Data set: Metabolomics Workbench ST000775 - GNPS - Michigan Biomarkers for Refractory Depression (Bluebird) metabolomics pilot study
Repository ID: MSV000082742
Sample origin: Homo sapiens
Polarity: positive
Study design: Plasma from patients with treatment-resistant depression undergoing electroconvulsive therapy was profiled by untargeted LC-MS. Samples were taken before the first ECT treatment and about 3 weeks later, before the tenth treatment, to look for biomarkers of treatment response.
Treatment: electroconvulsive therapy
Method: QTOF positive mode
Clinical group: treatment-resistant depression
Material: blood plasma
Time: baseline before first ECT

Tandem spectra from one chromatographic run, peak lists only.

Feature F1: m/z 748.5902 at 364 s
strong (>30%): 528.5090 546.5223 719.0256
medium (5-30%): 184.0726 308.2931 475.8026 690.5396 708.4594 719.5240 746.1548

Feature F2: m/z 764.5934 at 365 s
strong (>30%): 184.0727 623.5002
medium (5-30%): 337.2729 706.5355

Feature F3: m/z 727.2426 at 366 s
strong (>30%): 544.5048 668.4965

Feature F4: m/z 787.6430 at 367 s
strong (>30%): 729.5861
medium (5-30%): 184.0736 727.5690
weak (<5%): 668.4968

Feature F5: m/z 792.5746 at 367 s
strong (>30%): 184.0734 734.5538
medium (5-30%): 369.3513 370.3561 371.3603 405.3918 603.5313 609.4841 733.4766 733.5516

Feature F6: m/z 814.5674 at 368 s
strong (>30%): 756.5486 806.5651 814.5691
medium (5-30%): 184.0731 629.5419

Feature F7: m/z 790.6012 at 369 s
strong (>30%): 732.5508
medium (5-30%): 184.0736 369.3517 404.3880

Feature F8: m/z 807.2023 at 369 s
strong (>30%): 184.0741
medium (5-30%): 125.0008 185.0767 804.9813
weak (<5%): 184.9638

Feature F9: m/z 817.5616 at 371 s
strong (>30%): 184.0736 759.5646 806.5657
medium (5-30%): 645.4856 769.4792 807.5703 808.5770 809.5787 810.5826

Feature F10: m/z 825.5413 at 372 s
strong (>30%): 825.5374
medium (5-30%): 478.3261 550.3281 767.5664
weak (<5%): 184.0733 623.4980 697.4222 785.4476 806.5549 807.5703

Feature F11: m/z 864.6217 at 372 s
strong (>30%): 806.5647
medium (5-30%): 184.0737 864.6190

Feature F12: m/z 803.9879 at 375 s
strong (>30%): 184.0728 621.4766 758.5648 782.5604 783.5700
medium (5-30%): 599.4916 745.4731 784.5596 784.6051
weak (<5%): 759.5729

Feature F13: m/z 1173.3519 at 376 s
strong (>30%): 782.5634
medium (5-30%): 184.0732 758.5641 783.5715 804.5469 805.5499 806.5605 1173.3477
weak (<5%): 780.5489 781.5505

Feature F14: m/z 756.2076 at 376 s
strong (>30%): 184.0728
medium (5-30%): 185.0771

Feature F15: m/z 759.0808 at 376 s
strong (>30%): 184.0737
medium (5-30%): 125.0005 184.9636 185.0762 756.1391
weak (<5%): 86.0981

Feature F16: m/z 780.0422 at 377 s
strong (>30%): 184.0735 758.5670 759.5713 760.5717
medium (5-30%): 185.0769 597.4857 721.4721

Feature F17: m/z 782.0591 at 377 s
strong (>30%): 184.0739
medium (5-30%): 125.0004 780.0574
weak (<5%): 496.3372

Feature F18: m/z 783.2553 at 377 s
strong (>30%): 184.0737
medium (5-30%): 125.0001 185.0763 781.0603

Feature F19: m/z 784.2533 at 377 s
strong (>30%): 184.0737 185.0767
medium (5-30%): 186.0778 782.0571
weak (<5%): 125.0004

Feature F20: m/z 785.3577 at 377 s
strong (>30%): 184.0738 185.0766
medium (5-30%): 186.0778 783.0549

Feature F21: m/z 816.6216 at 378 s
strong (>30%): 758.5673
medium (5-30%): 184.0739 816.6163

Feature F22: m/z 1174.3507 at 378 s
strong (>30%): 758.5699 759.5663 782.5667 808.5872
medium (5-30%): 184.0743 780.5448 781.5518 783.5690 832.5886 1174.3405

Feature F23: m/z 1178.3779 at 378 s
strong (>30%): 758.5635 782.5677
medium (5-30%): 184.0735 759.5754 783.5737

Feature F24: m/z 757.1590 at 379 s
strong (>30%): 184.0732
medium (5-30%): 125.0008 185.0724 185.0891

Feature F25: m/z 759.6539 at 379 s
strong (>30%): 184.0733 185.0754
medium (5-30%): 86.0979 125.0005 184.8512 184.9627 497.3419 757.1392
weak (<5%): 496.3374 576.5037

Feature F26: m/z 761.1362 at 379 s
strong (>30%): 184.0741 185.0768
medium (5-30%): 186.0784
weak (<5%): 125.0000

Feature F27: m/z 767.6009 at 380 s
strong (>30%): 184.0738 758.5657 759.5690
medium (5-30%): 626.5098 760.5714
weak (<5%): 185.0760

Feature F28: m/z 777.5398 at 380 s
strong (>30%): 777.5412
medium (5-30%): 478.3289 502.3276 575.5058
weak (<5%): 184.0743 649.4233 664.2750 737.4435 758.5361 758.5717

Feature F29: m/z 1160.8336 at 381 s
strong (>30%): 758.5664 759.5764 780.5461 781.5541 782.5690 804.5522 1160.8340
medium (5-30%): 184.0755 805.5465 806.5745

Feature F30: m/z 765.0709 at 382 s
strong (>30%): 579.5323 580.5355 623.5016 624.5052
